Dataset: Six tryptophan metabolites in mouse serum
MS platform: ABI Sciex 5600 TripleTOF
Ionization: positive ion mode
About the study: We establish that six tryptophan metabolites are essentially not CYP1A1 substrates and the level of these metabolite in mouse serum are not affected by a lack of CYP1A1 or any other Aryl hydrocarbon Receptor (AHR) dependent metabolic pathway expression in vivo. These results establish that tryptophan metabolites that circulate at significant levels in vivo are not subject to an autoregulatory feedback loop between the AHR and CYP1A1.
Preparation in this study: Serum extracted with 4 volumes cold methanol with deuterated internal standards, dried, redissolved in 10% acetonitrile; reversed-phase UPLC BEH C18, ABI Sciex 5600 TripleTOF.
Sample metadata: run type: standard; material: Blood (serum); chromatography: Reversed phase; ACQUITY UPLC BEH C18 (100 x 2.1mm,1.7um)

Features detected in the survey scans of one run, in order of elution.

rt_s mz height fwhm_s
810 845.5459 6.8e2 24
813 782.1028 1.3e3 24
813 836.6086 1.1e3 19
813 926.5290 8.5e2 21
813 738.4486 6.6e2 31
815 803.5517 1.4e3 26
815 805.0486 1.3e3 33
815 824.0336 1.2e3 19
815 914.5707 1.2e3 14
815 962.5528 1.2e3 21
815 690.4366 1.0e3 36
815 794.4466 8.8e2 40
815 867.5297 8.5e2 19
817 768.5898 1.4e3 31
817 297.2428 1.4e3 62
817 397.1816 1.3e3 69
817 83.9966 1.3e3 299
817 705.4154 1.2e3 45
817 904.4769 1.1e3 119
817 950.5211 9.4e2 38
817 893.5934 8.6e2 17
817 936.5147 7.6e2 19
817 870.6157 7.4e2 19
817 60.0442 5.7e2 121
817 182.9614 5.4e2 55
820 799.5315 1.1e3 38
820 390.7728 1.1e3 107
820 898.5811 1.1e3 33
820 853.5539 1.1e3 36
820 734.5678 7.7e2 31
820 968.5267 6.6e2 26
820 304.1758 6.2e2 21
822 918.5369 1.3e3 33
822 944.5452 1.0e3 19
825 803.5927 1.0e3 17
825 757.1613 7.3e2 38
827 806.4610 1.2e3 24
827 770.5020 1.1e3 21
827 682.4233 1.0e3 19
827 389.2534 8.8e2 14
